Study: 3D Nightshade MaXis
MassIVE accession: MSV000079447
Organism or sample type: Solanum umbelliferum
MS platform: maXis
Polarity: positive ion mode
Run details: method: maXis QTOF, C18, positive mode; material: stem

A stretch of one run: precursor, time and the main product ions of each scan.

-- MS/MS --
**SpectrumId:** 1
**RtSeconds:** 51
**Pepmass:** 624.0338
m/z	Rel. Int.
289.9410	28
393.9709	69
413.9778	38
455.9879	37
475.9942	36
477.9887	63
540.0063	141
558.0172	75
622.0298	1000
624.0377	40

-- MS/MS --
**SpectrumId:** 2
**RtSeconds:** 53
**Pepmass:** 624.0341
m/z	Rel. Int.
331.9520	32
393.9696	40
413.9755	30
415.9731	31
455.9833	47
475.9928	35
477.9878	43
540.0044	203
558.0168	49
622.0294	1000

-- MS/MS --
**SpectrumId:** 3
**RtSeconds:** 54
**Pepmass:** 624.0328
m/z	Rel. Int.
393.9720	39
413.9739	45
455.9876	46
475.9930	36
477.9879	71
540.0057	199
541.0109	31
558.0194	72
622.0294	1000
624.0303	36

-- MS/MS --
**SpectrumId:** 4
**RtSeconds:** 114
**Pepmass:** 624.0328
m/z	Rel. Int.
393.9711	54
413.9739	48
415.9727	46
455.9878	43
475.9918	47
477.9900	70
540.0038	154
558.0156	41
622.0287	1000
624.0360	37

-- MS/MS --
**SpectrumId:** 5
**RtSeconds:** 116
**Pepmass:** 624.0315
m/z	Rel. Int.
331.9537	33
393.9695	65
413.9745	27
455.9884	37
475.9944	28
477.9896	85
540.0049	176
541.0073	50
558.0164	45
622.0294	1000

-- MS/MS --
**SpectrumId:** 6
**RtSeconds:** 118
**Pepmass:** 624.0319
m/z	Rel. Int.
331.9540	27
351.9577	27
393.9714	70
455.9883	31
475.9958	32
477.9900	52
540.0051	160
558.0166	54
622.0289	1000
624.0317	26

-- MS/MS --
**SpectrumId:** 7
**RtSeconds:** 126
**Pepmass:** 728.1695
m/z	Rel. Int.
163.0388	914
164.0419	86
215.0524	63
374.0785	47
377.0833	1000
378.0865	106
405.0740	49
411.0609	125
429.0720	134
585.1129	72

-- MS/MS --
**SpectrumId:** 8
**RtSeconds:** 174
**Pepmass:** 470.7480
m/z	Rel. Int.
145.0507	94
161.1326	99
391.1850	1000
391.6864	431
392.1868	126
414.3339	70
460.7325	102
461.7419	463
462.2425	300
470.7478	77

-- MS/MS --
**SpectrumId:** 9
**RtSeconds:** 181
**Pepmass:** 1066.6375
m/z	Rel. Int.
394.3107	65
413.3269	60
428.3151	72
865.4822	60
866.4866	80
882.4868	130
884.4960	1000
885.5016	587
886.5037	177
887.5014	61

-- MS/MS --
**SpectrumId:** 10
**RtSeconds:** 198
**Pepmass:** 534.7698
m/z	Rel. Int.
126.1276	68
145.0492	79
253.1931	126
414.3364	295
415.3383	107
463.2021	106
463.7085	83
525.7642	140
526.2664	145
534.7711	1000

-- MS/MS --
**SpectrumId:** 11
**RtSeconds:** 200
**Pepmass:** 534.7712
m/z	Rel. Int.
145.0497	54
157.1005	72
253.1965	85
414.3359	295
415.3415	91
461.7423	52
463.2038	89
525.7673	111
526.2673	45
534.7710	1000

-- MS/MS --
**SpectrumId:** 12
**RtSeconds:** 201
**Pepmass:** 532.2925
m/z	Rel. Int.
129.0562	113
147.0673	167
157.0997	164
271.2041	114
347.0922	117
414.3362	1000
415.3370	335
463.2039	221
525.7628	235
526.7596	115

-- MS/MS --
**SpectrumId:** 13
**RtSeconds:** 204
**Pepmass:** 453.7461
m/z	Rel. Int.
129.0540	32
157.1012	24
253.1941	49
382.1787	77
382.6818	32
414.3371	239
415.3398	71
444.7392	32
445.2334	36
453.7468	1000

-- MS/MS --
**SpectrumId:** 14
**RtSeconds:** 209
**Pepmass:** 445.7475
m/z	Rel. Int.
129.0551	119
147.1161	83
253.1948	161
316.6761	142
325.6810	121
374.1814	76
414.3360	409
415.3395	161
437.2339	69
445.7477	1000

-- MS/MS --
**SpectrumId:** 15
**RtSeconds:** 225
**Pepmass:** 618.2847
m/z	Rel. Int.
393.9711	302
413.9733	289
455.9825	205
475.9953	811
477.9849	534
540.0062	1000
558.0135	491

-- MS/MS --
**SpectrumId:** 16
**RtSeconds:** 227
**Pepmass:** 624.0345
m/z	Rel. Int.
331.9525	44
393.9705	61
413.9750	44
455.9888	66
475.9945	56
477.9887	106
540.0050	213
558.0175	58
622.0297	1000
624.0340	42

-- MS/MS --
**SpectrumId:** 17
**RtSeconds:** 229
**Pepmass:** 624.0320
m/z	Rel. Int.
333.9482	39
393.9716	56
455.9895	62
457.9803	53
475.9928	48
477.9886	73
540.0058	160
558.0160	75
622.0294	1000
624.0288	44

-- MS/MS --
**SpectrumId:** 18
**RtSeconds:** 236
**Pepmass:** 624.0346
m/z	Rel. Int.
331.9538	22
393.9703	59
455.9922	32
475.9911	42
477.9899	39
478.9960	29
540.0051	116
558.0153	42
622.0297	1000
624.0315	33

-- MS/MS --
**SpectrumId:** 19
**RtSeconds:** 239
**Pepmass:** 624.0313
m/z	Rel. Int.
331.9548	33
351.9630	28
413.9757	32
455.9862	55
475.9905	32
477.9893	79
540.0025	160
558.0155	67
622.0292	1000
624.0291	36

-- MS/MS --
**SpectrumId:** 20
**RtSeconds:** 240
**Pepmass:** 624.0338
m/z	Rel. Int.
351.9590	27
393.9707	61
413.9746	35
455.9927	38
477.9876	62
540.0064	124
541.0084	21
558.0190	50
622.0283	1000
624.0396	22

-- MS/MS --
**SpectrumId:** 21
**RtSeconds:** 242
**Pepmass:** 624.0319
m/z	Rel. Int.
393.9691	53
413.9763	37
455.9884	76
475.9944	52
477.9890	80
540.0073	154
541.0049	32
558.0180	57
622.0287	1000
624.0308	35

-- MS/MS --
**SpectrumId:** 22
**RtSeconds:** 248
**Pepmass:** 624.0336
m/z	Rel. Int.
311.9474	27
393.9690	47
413.9778	28
455.9861	27
477.9896	51
540.0070	104
541.0105	27
558.0121	49
622.0286	1000
624.0364	43

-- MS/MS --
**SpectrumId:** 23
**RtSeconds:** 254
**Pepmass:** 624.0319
m/z	Rel. Int.
393.9702	43
413.9790	53
415.9739	33
475.9919	50
477.9896	63
540.0068	167
541.0076	31
558.0168	65
622.0288	1000
624.0330	33

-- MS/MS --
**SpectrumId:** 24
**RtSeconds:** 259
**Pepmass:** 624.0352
m/z	Rel. Int.
331.9526	26
393.9708	38
455.9874	36
475.9924	37
477.9894	88
540.0035	149
541.0069	39
558.0156	68
622.0297	1000
624.0332	30

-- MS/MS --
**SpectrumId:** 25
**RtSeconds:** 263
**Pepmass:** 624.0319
m/z	Rel. Int.
331.9516	35
393.9731	41
413.9735	31
455.9904	43
475.9935	47
477.9866	82
540.0058	129
558.0131	92
622.0298	1000
624.0298	27

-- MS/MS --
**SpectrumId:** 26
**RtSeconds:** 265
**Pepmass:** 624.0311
m/z	Rel. Int.
331.9528	27
393.9716	47
413.9743	54
455.9839	28
475.9924	58
477.9913	40
540.0047	124
558.0204	77
622.0288	1000
624.0378	25

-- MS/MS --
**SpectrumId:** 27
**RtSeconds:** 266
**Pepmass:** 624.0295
m/z	Rel. Int.
393.9690	52
413.9771	29
415.9811	31
455.9890	46
475.9915	43
477.9880	97
540.0060	159
541.0068	39
558.0166	57
622.0291	1000

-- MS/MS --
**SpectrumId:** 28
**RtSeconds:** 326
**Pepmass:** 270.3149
m/z	Rel. Int.
158.1906	242
270.3155	1000

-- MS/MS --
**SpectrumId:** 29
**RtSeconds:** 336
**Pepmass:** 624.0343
m/z	Rel. Int.
331.9536	31
393.9673	39
415.9726	30
455.9883	43
475.9912	36
477.9885	58
540.0071	131
541.0071	35
558.0170	66
622.0295	1000

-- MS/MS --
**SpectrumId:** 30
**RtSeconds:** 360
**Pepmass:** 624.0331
m/z	Rel. Int.
331.9521	34
393.9698	64
455.9846	35
475.9899	37
477.9908	59
540.0052	213
541.0069	42
558.0164	54
622.0286	1000
624.0250	45

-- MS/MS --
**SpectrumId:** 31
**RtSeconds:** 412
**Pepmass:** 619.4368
m/z	Rel. Int.
353.9530	170
393.9694	236
455.9908	291
457.9743	197
475.9959	297
477.9922	544
540.0079	1000
541.0071	219
558.0121	525
619.4344	447

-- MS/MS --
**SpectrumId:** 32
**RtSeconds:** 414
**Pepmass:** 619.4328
m/z	Rel. Int.
331.9565	230
352.2363	309
353.9514	295
393.9698	374
415.9710	290
455.9843	268
477.9906	371
540.0068	1000
558.0189	435
619.4338	351

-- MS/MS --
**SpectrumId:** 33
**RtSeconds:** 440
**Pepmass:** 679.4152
m/z	Rel. Int.
323.1799	54
679.4172	1000

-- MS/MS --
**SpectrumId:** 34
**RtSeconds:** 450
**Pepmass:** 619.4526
m/z	Rel. Int.
125.9931	186
331.9556	202
351.9589	231
455.9854	186
475.9963	232
477.9864	357
540.0040	1000
558.0217	238

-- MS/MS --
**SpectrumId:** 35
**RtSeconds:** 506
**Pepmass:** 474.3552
m/z	Rel. Int.
305.1252	63
361.1874	85
362.1996	64
362.2277	180
363.2357	77
417.2584	45
471.3303	53
472.3427	82
474.3542	1000

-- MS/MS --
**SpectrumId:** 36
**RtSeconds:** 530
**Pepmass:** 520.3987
m/z	Rel. Int.
149.0960	135
191.1058	153
209.1192	126
232.1330	91
250.1429	1000
251.1471	232
278.1385	326
296.1482	170
408.2751	227
520.4004	485
